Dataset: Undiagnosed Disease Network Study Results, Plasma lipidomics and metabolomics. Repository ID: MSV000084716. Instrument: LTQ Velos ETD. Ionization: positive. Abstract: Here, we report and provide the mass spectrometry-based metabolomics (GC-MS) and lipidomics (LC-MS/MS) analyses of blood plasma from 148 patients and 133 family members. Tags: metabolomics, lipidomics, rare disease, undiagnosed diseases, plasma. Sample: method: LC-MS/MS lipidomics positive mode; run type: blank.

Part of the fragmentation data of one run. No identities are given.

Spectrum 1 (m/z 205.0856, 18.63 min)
(104.1049, 15); (105.1053, 7); (116.0269, 3); (135.1264, 2); (148.9714, 100); (161.1568, 7); (164.0327, 18); (177.1188, 3); (187.1400, 19); (193.0127, 2)

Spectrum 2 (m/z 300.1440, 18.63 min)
(84.1088, 4); (98.9314, 7); (112.0954, 41); (113.9809, 3); (123.1152, 16); (151.8994, 10); (153.0258, 5); (168.0633, 14); (183.0633, 7); (200.1631, 8); (201.1429, 2); (207.9936, 9); (217.8251, 3); (231.1871, 6); (240.2044, 21); (240.9309, 3); (245.2621, 11); (254.1096, 25); (263.8752, 9); (264.7786, 3); (268.1652, 2); (271.2204, 3); (272.1179, 14); (282.1616, 61); (283.0912, 100)

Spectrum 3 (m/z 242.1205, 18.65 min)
(74.0295, 4); (79.0980, 5); (80.8958, 9); (88.0958, 6); (98.0223, 9); (110.0881, 5); (121.0509, 14); (122.0046, 3); (123.0380, 6); (124.0258, 4); (128.0565, 6); (130.1711, 4); (135.0642, 4); (138.0137, 8); (152.9408, 5); (166.1781, 5); (167.9249, 5); (170.1057, 3); (179.1786, 6); (180.0910, 6); (181.9712, 100); (183.2313, 13); (184.1235, 13); (186.1406, 7); (188.1815, 2); (196.0883, 24); (200.2197, 16); (200.9874, 8); (218.9786, 3); (223.2703, 12); (224.1467, 92); (225.1506, 41); (226.0157, 3)

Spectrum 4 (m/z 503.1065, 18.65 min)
(123.0804, 3); (133.0861, 3); (147.0656, 29); (149.0448, 100); (167.0552, 13); (221.0842, 28); (226.1346, 3); (239.0951, 6); (264.2690, 5); (281.0510, 92); (299.0614, 58); (324.9862, 4); (326.9662, 29); (338.9670, 2); (341.0180, 24); (344.9763, 42); (358.1483, 2); (359.0274, 15); (385.1788, 5); (399.0045, 3); (415.0367, 56); (485.3988, 3)

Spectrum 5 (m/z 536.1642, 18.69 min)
(147.0656, 16); (149.0448, 53); (167.0553, 7); (221.0843, 15); (223.0638, 12); (225.0432, 4); (239.0949, 5); (281.0511, 100); (299.0616, 74); (326.9657, 14); (341.0175, 16); (344.9763, 17); (355.0700, 3); (359.0285, 12); (415.0367, 55); (503.1070, 4)

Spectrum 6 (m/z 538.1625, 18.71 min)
(105.1193, 3); (147.0656, 24); (149.0448, 80); (150.0436, 8); (151.0415, 23); (167.0556, 9); (221.0845, 19); (223.0647, 16); (225.0582, 8); (226.8973, 3); (239.0949, 5); (241.0913, 5); (281.0513, 84); (282.0515, 42); (283.0484, 100); (299.0617, 60); (300.0618, 24); (301.0592, 69); (326.9641, 8); (327.9672, 6); (328.9629, 21); (341.0182, 10); (342.0138, 5); (343.0155, 21); (344.9756, 11); (345.9740, 4); (346.9734, 22); (357.0694, 6); (359.0300, 5); (360.0347, 3); (361.0246, 13); (415.0332, 10); (416.0386, 11); (417.0349, 78); (505.0995, 4); (523.4440, 3)

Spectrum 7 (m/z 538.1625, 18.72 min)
(281.0917, 9); (282.1080, 4); (283.0566, 12); (299.0989, 3); (301.2112, 3); (503.7760, 2); (505.0752, 43); (520.0201, 7); (521.1209, 100)

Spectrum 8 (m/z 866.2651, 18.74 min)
(267.1134, 8); (281.0309, 20); (282.1951, 11); (283.0566, 12); (297.1875, 4); (299.1237, 7); (341.1955, 4); (342.0231, 5); (343.0723, 8); (355.1560, 88); (356.0722, 55); (357.0772, 70); (371.0947, 24); (372.1693, 5); (373.2157, 25); (429.0649, 22); (430.0432, 6); (431.1855, 11); (445.1744, 10); (446.1335, 9); (447.1616, 18); (503.0051, 18); (504.1796, 12); (505.0559, 36); (518.5557, 4); (519.1974, 4); (521.2171, 13); (577.1694, 12); (578.2692, 6); (579.0416, 20); (781.8251, 4); (815.2428, 14); (816.4772, 29); (817.1714, 100); (830.0417, 10); (831.1968, 39)

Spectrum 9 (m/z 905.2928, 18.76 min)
(385.3001, 9); (386.4140, 5); (459.2858, 8); (503.2706, 10); (544.2305, 4); (562.2610, 4); (593.3510, 4); (623.5214, 6); (636.4653, 6); (662.0862, 4); (667.6484, 4); (674.3621, 4); (698.8230, 6); (699.5061, 8); (717.3223, 4); (718.3199, 8); (733.5527, 9); (734.8088, 4); (739.7208, 5); (743.5663, 4); (756.6583, 4); (791.2509, 4); (799.6530, 4); (817.6267, 4); (819.6107, 7); (820.4283, 10); (831.7813, 4); (842.1749, 8); (845.0197, 14); (845.7454, 5); (846.5723, 12); (868.8936, 14); (870.0032, 14); (886.8609, 28); (887.6946, 100); (888.7569, 43)

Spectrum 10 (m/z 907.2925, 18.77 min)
(340.8723, 27); (342.0518, 26); (427.2513, 21); (430.1107, 53); (487.3131, 23); (589.4108, 14); (628.7103, 11); (666.4045, 15); (743.4805, 17); (744.5464, 11); (771.7431, 22); (775.7296, 17); (777.5865, 12); (788.8406, 21); (791.1962, 12); (819.5791, 15); (820.6981, 22); (821.9587, 44); (822.7095, 18); (825.5961, 12); (840.4347, 14); (842.2047, 15); (844.0572, 35); (847.3767, 16); (849.3483, 36); (854.9663, 18); (863.3287, 42); (871.3495, 47); (872.1008, 12); (874.4784, 17); (879.7974, 15); (889.1157, 29); (889.7857, 100); (890.7057, 32); (898.0414, 12); (899.1738, 15)

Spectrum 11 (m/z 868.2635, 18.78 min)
(269.9778, 6); (281.1329, 14); (342.2300, 8); (355.0506, 32); (356.1171, 42); (357.1285, 71); (358.1682, 12); (359.0404, 12); (373.0820, 10); (375.0695, 6); (429.1613, 7); (430.0935, 18); (431.1865, 13); (433.1209, 10); (446.2196, 11); (447.1331, 7); (449.2136, 11); (503.9362, 14); (505.1072, 15); (506.0955, 12); (578.1475, 6); (579.2211, 10); (580.2025, 10); (722.2254, 6); (770.6774, 7); (782.9310, 7); (807.3339, 10); (809.5166, 6); (818.1281, 40); (819.1738, 100); (824.6815, 7); (833.1025, 33); (836.8113, 8); (849.8174, 14); (850.5499, 14); (851.5814, 37)

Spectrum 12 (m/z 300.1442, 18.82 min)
(85.0183, 3); (95.0983, 4); (108.9880, 7); (122.1471, 3); (126.0913, 9); (128.1208, 11); (140.0458, 17); (145.1367, 2); (153.9503, 5); (173.1198, 7); (194.1493, 26); (199.1133, 3); (205.2175, 6); (211.1595, 30); (219.1660, 4); (222.0896, 18); (226.0851, 28); (231.2389, 3); (237.1820, 10); (240.1145, 14); (241.1233, 11); (254.3154, 18); (256.3168, 6); (264.2661, 6); (265.3006, 10); (271.9377, 19); (281.2140, 7); (282.1633, 100); (283.2486, 85)

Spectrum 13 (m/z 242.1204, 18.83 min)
(81.0125, 5); (95.1060, 2); (98.0403, 6); (100.0863, 3); (106.1210, 16); (108.0779, 4); (109.0967, 5); (123.0809, 10); (128.1250, 5); (138.0960, 8); (141.9524, 4); (145.0613, 10); (149.1172, 4); (149.9877, 4); (151.9945, 2); (156.0994, 5); (157.1967, 2); (163.9257, 2); (169.1031, 14); (170.0173, 5); (182.0202, 54); (182.9771, 3); (198.0822, 3); (200.1770, 42); (200.7950, 3); (206.2062, 9); (207.2321, 6); (210.1878, 3); (211.1875, 4); (215.2676, 11); (222.1430, 5); (224.2090, 100); (225.1194, 12); (225.8174, 2); (233.1833, 5)

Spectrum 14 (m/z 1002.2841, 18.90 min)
(267.9698, 6); (281.0081, 15); (282.1533, 8); (283.0770, 12); (285.0406, 6); (300.1387, 5); (324.9987, 7); (340.9960, 5); (343.0292, 7); (355.0773, 29); (356.0919, 21); (357.0935, 25); (358.1183, 15); (371.0263, 13); (372.0687, 14); (373.0952, 17); (415.0706, 5); (429.0530, 24); (430.0142, 21); (431.0144, 27); (432.1086, 14); (433.0776, 10); (445.3108, 11); (446.0653, 13); (447.1453, 12); (503.2809, 11); (504.1300, 9); (505.0367, 33); (506.0066, 19); (507.0742, 15); (726.8246, 9); (951.0302, 5); (965.7440, 20); (966.4625, 10); (967.1644, 100); (983.9069, 6)

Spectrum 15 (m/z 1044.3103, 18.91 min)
(355.1874, 32); (365.2747, 14); (429.2788, 26); (475.5224, 19); (599.0414, 19); (658.7698, 15); (673.9377, 27); (699.6971, 14); (713.3549, 22); (731.1753, 14); (751.5302, 25); (755.6049, 11); (785.0445, 16); (804.5424, 16); (818.6588, 20); (822.3232, 30); (823.7188, 11); (877.9977, 14); (899.6467, 12); (910.2721, 22); (912.4753, 48); (928.2646, 24); (958.8542, 59); (959.4808, 22); (969.7152, 29); (970.8948, 13); (981.4424, 15); (982.7482, 24); (984.8101, 13); (997.0176, 39); (1007.8387, 13); (1008.9737, 35); (1025.9174, 37); (1026.7533, 20); (1028.1559, 100); (1029.2617, 59)

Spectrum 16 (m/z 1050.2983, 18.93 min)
(266.1606, 8); (300.0640, 27); (304.2077, 16); (311.2834, 7); (495.4724, 24); (503.1288, 29); (511.8271, 22); (527.2673, 22); (604.4907, 12); (605.4642, 53); (658.7338, 40); (701.3585, 15); (761.3872, 9); (826.9446, 17); (843.6679, 27); (856.3159, 22); (898.6725, 10); (914.6926, 41); (948.8460, 30); (961.7262, 28); (965.5174, 100); (975.7119, 30); (987.8610, 27); (989.9579, 57); (1003.7791, 11); (1006.4681, 36); (1008.4899, 18); (1014.4790, 44); (1032.6323, 28); (1034.1165, 8); (1035.1853, 8)

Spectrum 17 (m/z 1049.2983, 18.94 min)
(280.9019, 17); (308.1256, 8); (355.2509, 31); (380.9508, 8); (442.2167, 11); (443.1695, 24); (474.3392, 23); (499.3140, 18); (604.8741, 12); (672.1652, 28); (702.8377, 21); (811.4899, 7); (826.9999, 24); (827.6729, 16); (904.5067, 37); (913.5114, 13); (933.0800, 10); (964.3442, 19); (974.8397, 29); (982.1766, 12); (987.5994, 27); (991.5728, 10); (1030.9961, 100); (1032.7667, 12)

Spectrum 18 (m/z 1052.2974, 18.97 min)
(309.2126, 11); (477.2210, 16); (489.0764, 11); (555.1292, 22); (559.4586, 18); (576.0126, 23); (587.2168, 10); (607.8444, 10); (674.5956, 20); (702.7581, 11); (717.5050, 100); (726.8349, 17); (749.7850, 11); (771.0495, 12); (782.6893, 21); (830.9332, 24); (848.0145, 51); (882.4356, 22); (886.6812, 14); (894.5797, 11); (898.0703, 15); (916.4457, 30); (920.1288, 25); (924.7710, 26); (932.4096, 23); (940.0339, 35); (943.0258, 34); (967.9968, 32); (986.0263, 36); (993.4095, 16); (994.4088, 43); (1008.2956, 40); (1019.8784, 33); (1024.9009, 99); (1034.9575, 67); (1035.8977, 25)

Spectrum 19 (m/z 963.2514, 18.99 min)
(281.0547, 34); (299.0042, 10); (341.2188, 16); (355.0433, 19); (429.0441, 29); (503.1365, 18); (587.4821, 11); (592.3835, 14); (615.5242, 13); (675.6305, 16); (682.9887, 10); (685.3484, 12); (708.4605, 11); (827.3483, 23); (832.8651, 13); (839.9029, 16); (846.5407, 16); (865.0244, 10); (877.7358, 30); (878.4429, 26); (882.4523, 10); (885.6113, 11); (900.1640, 17); (902.9283, 29); (917.5668, 11); (918.9379, 13); (925.2762, 13); (926.3115, 18); (927.7760, 32); (928.7170, 22); (934.7267, 12); (936.4510, 10); (945.1337, 89); (945.8180, 100); (946.6199, 47); (947.3395, 18)

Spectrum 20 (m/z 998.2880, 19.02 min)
(248.9646, 4); (251.0510, 3); (267.0001, 4); (268.9268, 3); (281.0698, 29); (282.9147, 3); (284.8889, 3); (299.0592, 14); (325.0059, 6); (340.9679, 27); (355.0416, 69); (358.9073, 2); (371.0221, 16); (415.0301, 5); (428.9749, 62); (430.1039, 3); (445.0301, 18); (501.0750, 2); (502.9159, 86); (519.1432, 5); (651.2958, 2); (725.0820, 3); (942.6615, 2); (947.0685, 2); (961.2844, 13); (962.3453, 23); (963.2057, 100)

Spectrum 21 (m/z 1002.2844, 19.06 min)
(268.9138, 9); (270.9828, 8); (281.0270, 8); (282.0431, 8); (284.9945, 6); (285.7776, 7); (297.0949, 5); (325.9980, 10); (340.9222, 7); (355.1142, 32); (355.9918, 5); (357.0428, 13); (358.0737, 10); (372.2466, 13); (429.0798, 29); (430.1395, 5); (431.1222, 31); (432.0421, 14); (433.3736, 12); (447.1593, 14); (503.0735, 5); (504.2310, 9); (505.0947, 25); (506.0788, 10); (506.9677, 14); (584.3833, 8); (726.7066, 7); (743.1350, 6); (917.2037, 8); (942.8680, 13); (950.8019, 11); (964.9169, 6); (965.5248, 6); (966.8738, 100); (967.6288, 11); (984.7230, 9)

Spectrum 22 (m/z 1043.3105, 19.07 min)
(517.1429, 14); (527.5650, 9); (659.6344, 29); (705.2319, 36); (723.1884, 11); (737.4138, 7); (764.0798, 33); (775.3580, 55); (785.7227, 18); (863.5867, 72); (906.9103, 30); (910.6461, 17); (913.4897, 21); (926.0605, 14); (948.2346, 6); (952.3851, 19); (958.0974, 61); (958.7282, 8); (966.2572, 7); (968.7493, 35); (1001.6670, 6); (1013.4632, 28); (1014.8704, 21); (1024.5162, 46); (1025.4722, 100); (1026.0771, 19); (1027.5547, 9)

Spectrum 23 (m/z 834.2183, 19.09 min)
(147.0655, 2); (149.0449, 7); (207.0324, 5); (221.0844, 3); (223.0638, 29); (225.0430, 15); (266.9989, 13); (281.0511, 39); (285.0097, 26); (297.0827, 4); (299.0618, 29); (341.0175, 29); (355.0698, 100); (359.0289, 21); (371.1002, 5); (415.0366, 3); (429.0883, 11)

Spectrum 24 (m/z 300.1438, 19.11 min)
(82.9072, 13); (86.0922, 5); (87.0228, 6); (91.0484, 14); (106.0357, 6); (115.9029, 5); (137.9971, 3); (139.0681, 3); (153.0016, 11); (155.9652, 31); (167.9471, 14); (187.1247, 8); (193.2101, 6); (195.2379, 5); (197.1027, 5); (212.0086, 6); (214.9690, 29); (237.0978, 11); (240.2107, 40); (240.9649, 7); (243.0869, 8); (254.1494, 13); (256.2122, 19); (258.1599, 5); (258.9675, 31); (264.3028, 15); (265.2804, 36); (266.2039, 7); (273.2073, 31); (282.1697, 100); (283.1737, 80)

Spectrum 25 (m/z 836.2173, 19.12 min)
(135.0114, 3); (149.0447, 12); (191.1067, 3); (207.0321, 8); (223.0636, 38); (224.0640, 11); (225.0432, 23); (226.0447, 7); (227.0376, 4); (266.9990, 16); (268.9967, 6); (281.0512, 45); (282.0515, 15); (283.0489, 14); (285.0092, 34); (286.0093, 11); (287.0073, 13); (297.0803, 4); (299.0615, 39); (300.0620, 12); (301.0586, 16); (341.0170, 26); (342.0186, 12); (343.0161, 13); (355.0699, 100); (356.0701, 46); (357.0672, 71); (357.8671, 3); (359.0288, 20); (360.0293, 9); (361.0262, 13); (371.1025, 4); (392.0588, 3); (411.3970, 3); (429.0818, 6); (431.0849, 7)

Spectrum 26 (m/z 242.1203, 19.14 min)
(111.1159, 2); (121.1185, 4); (123.1143, 2); (125.9654, 5); (141.8584, 4); (149.9781, 3); (153.0986, 2); (164.1419, 6); (178.1591, 2); (182.1551, 55); (183.1128, 9); (184.1485, 3); (189.2404, 5); (194.1636, 3); (195.2395, 3); (199.1177, 6); (200.1886, 10); (201.0741, 4); (203.9300, 5); (207.1115, 2); (209.2328, 3); (213.1534, 3); (224.1379, 100); (225.2339, 26); (227.1095, 5)

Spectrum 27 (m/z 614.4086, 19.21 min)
(415.3312, 27); (529.2012, 5); (551.2587, 5); (556.3470, 7); (572.6917, 5); (579.3323, 12); (584.3823, 13); (585.2464, 8); (595.8021, 7); (596.5588, 43); (597.3778, 100)

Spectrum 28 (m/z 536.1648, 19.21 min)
(147.0656, 14); (149.0450, 50); (167.0556, 6); (221.0846, 14); (223.0639, 10); (225.0433, 3); (239.0952, 5); (281.0513, 100); (297.0821, 2); (299.0618, 71); (326.9660, 10); (341.0175, 15); (344.9765, 16); (355.0705, 3); (359.0288, 11); (415.0370, 57); (503.1074, 3)

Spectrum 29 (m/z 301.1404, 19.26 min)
(85.0962, 4); (119.0904, 5); (127.0592, 3); (132.9950, 7); (150.1270, 4); (169.0098, 3); (180.9951, 6); (189.0673, 7); (191.0815, 7); (199.0616, 9); (201.1718, 4); (211.2367, 4); (213.2323, 9); (216.0724, 5); (219.2800, 3); (222.1385, 26); (226.1992, 2); (227.0779, 4); (229.1453, 5); (241.2343, 11); (242.2109, 2); (243.0329, 3); (245.1329, 18); (255.2088, 18); (256.7353, 7); (258.0856, 14); (263.0690, 3); (269.1199, 5); (273.1161, 10); (283.2217, 100)

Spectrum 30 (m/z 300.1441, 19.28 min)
(97.8983, 6); (112.9781, 3); (128.0773, 4); (139.0418, 15); (142.0998, 8); (155.1014, 5); (156.0398, 16); (163.0334, 3); (166.1012, 9); (168.0436, 36); (169.1224, 6); (170.1521, 3); (198.0571, 9); (211.1500, 12); (227.0658, 9); (232.1068, 4); (239.2635, 4); (240.0697, 21); (241.1008, 4); (245.1249, 10); (254.2852, 11); (257.1836, 17); (258.2324, 10); (264.1108, 26); (265.1159, 7); (266.3305, 18); (280.2686, 4); (281.2320, 11); (282.2052, 89); (283.2886, 100); (286.2999, 3)
